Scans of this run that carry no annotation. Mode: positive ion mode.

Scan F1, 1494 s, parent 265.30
67.051 : 391
95.083 : 481
105.068 : 927
107.083 : 516
109.099 : 610
119.084 : 849
121.099 : 553
124.037 : 723
124.040 : 533
129.067 : 644
131.086 : 727
133.099 : 693
142.074 : 501
143.082 : 665
143.085 : 645
145.096 : 694
145.099 : 716
147.115 : 435
155.084 : 610
157.099 : 745
159.115 : 551
159.119 : 545
169.097 : 442
169.101 : 564
171.117 : 582
173.093 : 409
183.114 : 480
185.129 : 518
195.115 : 435
197.126 : 431
197.130 : 415
213.126 : 392
256.294 : 535
262.176 : 855
262.180 : 999
263.081 : 440

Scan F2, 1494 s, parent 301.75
81.067 : 547
91.052 : 478
95.084 : 452
105.068 : 864
105.071 : 748
107.082 : 721
109.098 : 575
119.082 : 999
119.085 : 873
121.101 : 582
131.082 : 630
133.098 : 525
133.101 : 657
143.084 : 480
145.097 : 957
157.094 : 472
157.099 : 745
159.076 : 503
159.113 : 793
169.095 : 533
169.101 : 477
171.115 : 648
173.130 : 513
182.102 : 465
183.114 : 744
183.117 : 472
195.111 : 572
197.128 : 533
207.113 : 517
209.130 : 527
211.110 : 501
251.062 : 464
251.069 : 510
297.181 : 479
299.193 : 543
299.198 : 467

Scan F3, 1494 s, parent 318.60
58.061 : 605
75.095 : 976
76.101 : 999
76.103 : 590
92.129 : 611
95.084 : 628
105.065 : 603
105.071 : 551
107.082 : 501
119.084 : 637
121.098 : 560
131.081 : 534
131.084 : 541
133.096 : 534
133.101 : 595
135.078 : 465
143.084 : 613
145.097 : 698
147.115 : 659
157.096 : 528
157.101 : 694
159.115 : 595
169.101 : 555
171.113 : 589
173.128 : 552
185.095 : 453
185.131 : 467
199.106 : 455
311.164 : 610
313.178 : 821
315.034 : 460
315.039 : 687
315.044 : 629
315.193 : 576
317.033 : 594
317.040 : 642

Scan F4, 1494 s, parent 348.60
81.067 : 425
95.083 : 400
95.085 : 410
105.066 : 514
105.071 : 415
107.083 : 604
109.062 : 405
109.099 : 406
109.102 : 431
119.084 : 999
121.101 : 581
123.114 : 424
131.082 : 491
133.096 : 592
133.099 : 526
133.103 : 464
135.079 : 537
135.114 : 422
137.130 : 428
143.084 : 422
145.097 : 625
145.101 : 505
147.113 : 538
157.096 : 473
157.099 : 548
157.103 : 410
159.113 : 558
161.092 : 419
171.113 : 428
173.130 : 441
185.129 : 443
197.130 : 397
199.108 : 488
209.130 : 405
329.171 : 430
341.209 : 432

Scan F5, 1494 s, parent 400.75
81.069 : 563
93.069 : 639
105.066 : 528
107.082 : 637
107.085 : 679
109.096 : 521
109.099 : 913
119.084 : 999
119.087 : 528
121.099 : 573
123.077 : 515
133.099 : 892
135.078 : 536
145.097 : 906
147.115 : 574
149.092 : 570
157.097 : 606
159.113 : 605
161.094 : 564
171.117 : 602
173.093 : 551
173.130 : 708
175.108 : 515
199.112 : 605
373.206 : 610
377.204 : 515
381.200 : 538
383.174 : 538
383.215 : 661
383.221 : 626
385.183 : 512
385.235 : 619
385.251 : 512
387.174 : 524
393.239 : 575
395.210 : 620

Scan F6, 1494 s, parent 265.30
55.052 : 337
69.068 : 340
81.069 : 330
95.084 : 354
105.068 : 776
107.085 : 427
109.101 : 306
117.067 : 299
119.084 : 570
119.088 : 306
121.099 : 420
124.035 : 637
124.038 : 673
129.065 : 296
131.081 : 406
131.086 : 461
133.099 : 398
138.054 : 313
143.082 : 541
143.085 : 551
145.099 : 559
145.104 : 327
147.115 : 296
155.082 : 320
157.097 : 572
159.113 : 436
159.118 : 327
169.097 : 333
169.101 : 339
171.113 : 486
173.130 : 339
183.114 : 307
183.119 : 313
262.180 : 999
263.075 : 391
263.079 : 322

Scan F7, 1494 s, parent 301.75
81.070 : 629
95.083 : 655
105.066 : 721
105.069 : 656
107.079 : 563
107.083 : 718
109.099 : 790
109.102 : 580
119.084 : 979
129.067 : 561
133.101 : 856
135.078 : 763
143.082 : 708
145.097 : 711
145.101 : 682
147.079 : 539
157.101 : 999
159.111 : 647
159.115 : 799
163.037 : 707
169.102 : 645
171.111 : 662
171.115 : 672
175.106 : 570
183.114 : 701
183.117 : 570
185.133 : 673
195.117 : 573
197.128 : 665
197.132 : 555
199.110 : 545
211.145 : 583
251.069 : 789
299.157 : 536
299.196 : 571
299.201 : 555

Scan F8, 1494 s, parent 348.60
81.069 : 595
95.083 : 558
95.085 : 654
105.066 : 786
105.069 : 783
107.083 : 999
109.096 : 739
109.099 : 942
119.084 : 983
121.062 : 623
121.098 : 637
131.082 : 859
133.099 : 889
135.078 : 597
135.114 : 551
137.127 : 777
143.084 : 633
145.101 : 763
147.115 : 789
157.099 : 822
159.111 : 572
159.115 : 587
171.115 : 815
173.093 : 616
183.114 : 541
185.133 : 613
187.109 : 644
187.113 : 539
195.113 : 549
215.141 : 555
329.176 : 535
331.196 : 585
335.196 : 604
337.220 : 793
341.209 : 569
343.183 : 569

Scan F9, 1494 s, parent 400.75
81.069 : 652
95.084 : 727
105.066 : 651
105.069 : 680
107.083 : 921
119.082 : 810
121.098 : 999
123.080 : 673
133.098 : 794
133.102 : 532
135.078 : 858
135.114 : 590
143.082 : 609
145.097 : 784
145.104 : 705
147.115 : 709
149.092 : 647
157.099 : 762
159.113 : 728
159.117 : 665
161.092 : 638
171.115 : 531
171.118 : 653
173.130 : 535
173.133 : 575
185.129 : 601
197.132 : 614
199.144 : 530
201.128 : 594
381.206 : 579
383.209 : 676
385.227 : 566
387.196 : 557
387.205 : 575
387.235 : 579
397.230 : 561

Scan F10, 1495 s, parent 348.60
81.069 : 362
95.083 : 457
105.068 : 599
107.082 : 618
109.099 : 532
119.082 : 812
121.098 : 591
121.101 : 707
123.077 : 382
123.080 : 424
131.084 : 410
133.096 : 483
135.079 : 503
137.127 : 999
143.085 : 611
145.101 : 600
147.113 : 436
149.092 : 356
157.099 : 553
159.115 : 549
161.090 : 360
161.096 : 357
169.095 : 437
171.113 : 448
171.117 : 508
173.093 : 500
173.128 : 490
175.110 : 381
183.115 : 446
185.095 : 353
239.137 : 413
289.062 : 539
291.056 : 404
333.151 : 412
339.184 : 390
339.197 : 494

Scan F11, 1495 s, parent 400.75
95.085 : 578
105.066 : 814
107.083 : 945
109.098 : 961
109.102 : 605
119.081 : 704
119.085 : 907
121.099 : 949
121.102 : 659
131.079 : 589
133.098 : 809
133.101 : 999
145.099 : 792
147.113 : 762
149.094 : 613
157.096 : 614
157.101 : 679
159.117 : 778
161.096 : 565
171.115 : 682
173.126 : 566
187.109 : 577
197.126 : 617
377.179 : 578
377.193 : 644
377.209 : 665
381.195 : 625
383.220 : 562
387.172 : 601
387.205 : 624
387.210 : 631
389.221 : 589
389.230 : 627
393.237 : 660
395.224 : 607
399.211 : 668

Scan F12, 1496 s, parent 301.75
105.065 : 873
105.069 : 656
107.082 : 659
107.086 : 750
109.098 : 619
119.079 : 482
119.084 : 814
121.098 : 585
129.066 : 502
131.084 : 513
133.098 : 782
135.079 : 618
141.069 : 494
143.084 : 462
143.087 : 525
145.094 : 606
145.097 : 826
145.101 : 700
149.095 : 643
155.084 : 463
157.099 : 999
157.102 : 552
159.076 : 507
159.113 : 718
169.101 : 480
171.113 : 549
171.117 : 633
173.095 : 589
181.098 : 487
183.114 : 795
185.131 : 629
195.113 : 498
223.105 : 488
251.067 : 512
253.153 : 463
297.184 : 701

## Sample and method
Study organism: Water
Study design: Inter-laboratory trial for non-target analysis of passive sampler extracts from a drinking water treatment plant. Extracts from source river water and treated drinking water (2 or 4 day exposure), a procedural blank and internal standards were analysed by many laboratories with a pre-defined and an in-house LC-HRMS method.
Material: river water passive sampler extract
Method: in-house method, reversed-phase LC-HRMS
Keywords: Network
